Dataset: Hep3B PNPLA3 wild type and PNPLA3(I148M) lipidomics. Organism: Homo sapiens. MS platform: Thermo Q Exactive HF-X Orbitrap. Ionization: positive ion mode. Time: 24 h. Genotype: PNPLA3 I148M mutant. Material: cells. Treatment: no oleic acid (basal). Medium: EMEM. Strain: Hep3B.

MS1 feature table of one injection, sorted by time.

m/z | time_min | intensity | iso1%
467.315 | 19.27 | 1.0e6 | -
902.817 | 19.27 | 1.0e6 | -
645.487 | 19.27 | 9.8e5 | -
214.362 | 19.27 | 7.5e5 | -
1656.394 | 19.27 | 7.4e5 | -
509.362 | 19.27 | 7.1e5 | -
740.571 | 19.27 | 6.7e5 | -
523.378 | 19.27 | 6.5e5 | -
659.512 | 19.27 | 6.5e5 | -
982.785 | 19.27 | 6.4e5 | 71
546.285 | 19.27 | 5.9e5 | -
263.127 | 19.27 | 5.7e5 | -
1455.012 | 19.29 | 3.6e6 | 51
975.741 | 19.29 | 3.6e6 | 70
830.724 | 19.29 | 2.5e6 | 76
718.646 | 19.29 | 2.5e6 | -
959.790 | 19.29 | 1.5e6 | -
781.612 | 19.29 | 1.3e6 | 64
671.503 | 19.29 | 1.3e6 | -
1267.160 | 19.29 | 1.3e6 | 81
1250.135 | 19.29 | 1.2e6 | 123
713.550 | 19.29 | 1.2e6 | 63
399.252 | 19.29 | 9.9e5 | -
577.424 | 19.29 | 9.4e5 | -
1026.812 | 19.29 | 6.9e5 | 79
727.565 | 19.29 | 6.8e5 | -
646.492 | 19.29 | 6.6e5 | -
455.315 | 19.29 | 6.3e5 | -
204.098 | 19.29 | 5.6e5 | -
331.190 | 19.29 | 5.1e5 | -
965.698 | 19.30 | 2.9e6 | 70
991.714 | 19.30 | 1.6e6 | 62
383.330 | 19.30 | 1.5e6 | -
367.335 | 19.30 | 7.9e5 | -
892.794 | 19.30 | 5.1e5 | -
949.725 | 19.32 | 6.8e6 | 66
1000.797 | 19.32 | 1.8e6 | 49
1001.753 | 19.32 | 9.5e5 | 90
599.503 | 19.32 | 6.6e5 | -
986.810 | 19.32 | 6.2e5 | -
861.694 | 19.32 | 6.2e5 | -
1017.729 | 19.32 | 5.8e5 | -
856.739 | 19.33 | 4.6e6 | 64
1022.816 | 19.33 | 2.5e6 | 101
536.437 | 19.33 | 5.4e5 | -
1433.020 | 19.35 | 2.1e6 | 82
1407.004 | 19.35 | 6.6e5 | -
1565.413 | 19.35 | 6.0e5 | -
1239.129 | 19.35 | 5.6e5 | -
1222.103 | 19.36 | 6.1e5 | 94
649.519 | 19.36 | 5.7e5 | -
1497.050 | 19.38 | 3.4e6 | 66
785.663 | 19.38 | 2.0e6 | 57
535.472 | 19.38 | 7.9e5 | -
895.837 | 19.38 | 7.5e5 | -
1480.020 | 19.38 | 6.0e5 | -
889.667 | 19.39 | 5.3e6 | 63
950.778 | 19.39 | 5.0e6 | 70
1459.036 | 19.39 | 4.1e6 | 74
623.503 | 19.39 | 2.1e6 | 34
214.365 | 19.39 | 1.5e6 | -
1771.473 | 19.39 | 1.5e6 | 113
937.803 | 19.39 | 1.4e6 | -
1745.458 | 19.39 | 1.3e6 | 122
836.733 | 19.39 | 9.7e5 | -
895.654 | 19.39 | 9.6e5 | -
595.471 | 19.39 | 9.3e5 | -
1776.433 | 19.39 | 8.3e5 | 91
1797.489 | 19.39 | 8.0e5 | 153
1751.415 | 19.39 | 7.8e5 | 129
527.434 | 19.39 | 7.6e5 | -
573.487 | 19.39 | 7.1e5 | -
876.273 | 19.39 | 7.0e5 | -
223.684 | 19.39 | 6.4e5 | -
380.337 | 19.39 | 6.0e5 | -
861.300 | 19.39 | 5.8e5 | -
408.368 | 19.39 | 5.8e5 | -
790.589 | 19.39 | 5.4e5 | -
217.181 | 19.39 | 4.9e5 | -
754.691 | 19.41 | 6.4e6 | 61
924.765 | 19.41 | 4.4e6 | 57
523.472 | 19.41 | 3.8e6 | 29
549.487 | 19.41 | 3.7e6 | 44
621.487 | 19.41 | 1.1e6 | 55
851.707 | 19.41 | 1.1e6 | -
313.143 | 19.41 | 6.7e5 | -
495.440 | 19.41 | 6.1e5 | -
778.764 | 19.42 | 9.8e5 | -
886.981 | 19.44 | 1.0e6 | -
902.631 | 19.44 | 9.4e5 | -
982.784 | 19.44 | 8.2e5 | 61
804.780 | 19.44 | 7.9e5 | 74
876.801 | 19.44 | 7.3e5 | 75
878.730 | 19.44 | 6.5e5 | -
811.677 | 19.45 | 1.6e6 | 59
797.660 | 19.45 | 1.5e6 | -
551.502 | 19.45 | 1.0e6 | -
862.750 | 19.45 | 5.5e5 | -
226.951 | 19.45 | 4.9e5 | -
1022.816 | 19.46 | 3.0e6 | 87
